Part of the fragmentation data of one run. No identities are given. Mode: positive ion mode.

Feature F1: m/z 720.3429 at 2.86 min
VERY STRONG: 358.173
STRONG: 359.176
MEDIUM: 201.126,217.080,217.121,226.124,244.130,260.122,290.134,428.211

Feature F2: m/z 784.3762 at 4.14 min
VERY STRONG: 245.128,360.191
STRONG: 217.132,246.133,305.150,361.190
MEDIUM: 263.137,288.140,389.173,523.254

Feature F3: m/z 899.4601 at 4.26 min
VERY STRONG: 899.463
STRONG: 855.431
MEDIUM: 229.153,358.167,360.195,670.465,759.642,856.438,863.725,895.438

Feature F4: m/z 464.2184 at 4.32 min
VERY STRONG: 407.676
STRONG: 408.176,408.681,464.219
MEDIUM: 244.127,244.164,263.135,336.151,407.184,414.688

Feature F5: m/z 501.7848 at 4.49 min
VERY STRONG: 229.155,286.181,383.227
STRONG: 136.078,185.166,213.160,245.128,252.136,261.123,399.209

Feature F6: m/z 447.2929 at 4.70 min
VERY STRONG: 447.290
STRONG: 86.102,282.965
MEDIUM: 113.096,145.050,147.008,245.130,261.096,286.026,305.823

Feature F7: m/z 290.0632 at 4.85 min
VERY STRONG: 179.059,207.056
STRONG: 181.075,237.031,255.046,270.185,273.053
MEDIUM: 225.064,274.058,286.026

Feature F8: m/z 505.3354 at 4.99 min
VERY STRONG: 505.335
STRONG: 286.046
MEDIUM: 79.054,149.015,168.057,168.978,311.151,344.056,380.206,500.374

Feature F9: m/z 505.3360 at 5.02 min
VERY STRONG: 505.335
MEDIUM: 65.963,153.068,245.008,265.103,308.094,363.104,372.206,391.141,406.168

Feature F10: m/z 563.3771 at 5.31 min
VERY STRONG: 563.379
MEDIUM: 131.113,136.919,147.111,196.033,240.046,355.162,379.017,484.279,503.269

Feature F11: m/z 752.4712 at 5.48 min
VERY STRONG: 266.151
STRONG: 267.154
MEDIUM: 284.159,394.231,509.313
WEAK: 384.723,385.730,393.748,395.715,510.314

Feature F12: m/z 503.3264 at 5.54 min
VERY STRONG: 244.170,260.164
MEDIUM: 102.068,175.069,211.929,233.123,245.174,261.169,300.110,318.921

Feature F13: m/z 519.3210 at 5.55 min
VERY STRONG: 260.164
MEDIUM: 84.083,172.989,227.227,260.207,261.165,262.174,348.228,357.395,407.158

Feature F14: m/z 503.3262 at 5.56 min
VERY STRONG: 244.169,260.164
MEDIUM: 144.041,208.141,244.208,245.175,261.169,282.005,335.041,358.986

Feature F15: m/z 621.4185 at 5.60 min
VERY STRONG: 621.419
MEDIUM: 123.115,133.091,149.015,314.125,339.096,378.982,470.261,506.020,531.349

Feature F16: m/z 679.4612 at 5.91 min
VERY STRONG: 679.466
MEDIUM: 167.002,350.741,352.903,387.138,418.223,430.917,444.064,536.186,561.995

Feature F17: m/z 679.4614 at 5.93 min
VERY STRONG: 679.460
MEDIUM: 132.106,151.017,208.959,223.031,231.149,349.903,371.914,496.146,573.324

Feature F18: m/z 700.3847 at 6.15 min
VERY STRONG: 286.180
STRONG: 287.182
MEDIUM: 221.093,437.194,437.226,438.200
WEAK: 153.167,229.149,459.123,488.141

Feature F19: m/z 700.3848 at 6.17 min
VERY STRONG: 286.181
STRONG: 437.193
MEDIUM: 194.003,300.999,379.129,437.246,439.218,453.145,485.247,517.252

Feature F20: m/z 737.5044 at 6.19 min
VERY STRONG: 737.505
MEDIUM: 117.099,203.957,316.164,357.274,437.187,438.195,438.909,482.985,580.232

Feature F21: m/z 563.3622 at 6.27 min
VERY STRONG: 292.169,294.184
STRONG: 293.169,295.186
MEDIUM: 174.063,199.104,222.091,291.196,302.951,408.310

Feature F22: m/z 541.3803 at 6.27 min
VERY STRONG: 272.202
STRONG: 270.186,273.205
MEDIUM: 271.188
WEAK: 184.076,185.082,221.040,271.745,271.965,274.211

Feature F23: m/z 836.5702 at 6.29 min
VERY STRONG: 294.183
STRONG: 292.168,295.187
MEDIUM: 293.170,296.189,312.198,565.380
WEAK: 151.007,167.012,325.939

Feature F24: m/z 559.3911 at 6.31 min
VERY STRONG: 272.201,288.197
STRONG: 289.199
MEDIUM: 223.141,270.033,270.186,270.240,273.203,345.005,445.481

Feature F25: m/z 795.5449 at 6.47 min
VERY STRONG: 795.543
MEDIUM: 168.971,206.978,312.949,404.119,495.477,497.306,522.996,564.231,616.326

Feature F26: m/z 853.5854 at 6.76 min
VERY STRONG: 853.589
MEDIUM: 134.999,158.963,335.147,402.251,518.324,521.257,575.549,584.829,735.267

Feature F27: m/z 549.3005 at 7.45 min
VERY STRONG: 379.170
STRONG: 233.111,380.175
MEDIUM: 104.992,149.015,214.117,215.102,373.208,381.184,549.294

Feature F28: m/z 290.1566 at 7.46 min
VERY STRONG: 288.195
MEDIUM: 85.026,135.088,149.025,175.032,175.063,185.014,202.100,271.175,288.239

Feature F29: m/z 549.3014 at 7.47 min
VERY STRONG: 379.170
STRONG: 380.174
MEDIUM: 233.111,279.075,381.177,549.302
WEAK: 104.992,243.983,304.753,379.230

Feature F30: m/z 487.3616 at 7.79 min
VERY STRONG: 487.359
MEDIUM: 159.033,175.045,252.160,306.936,308.149,343.238,347.723,385.878,431.103

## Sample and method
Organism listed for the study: Homo sapiens
Instrument: maXis
Preparation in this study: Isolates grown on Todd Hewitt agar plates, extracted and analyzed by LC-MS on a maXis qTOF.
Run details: material: clinical isolate from cystic fibrosis patient; medium: Todd Hewitt agar
Data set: CF Strains Todd Hewitt Agar
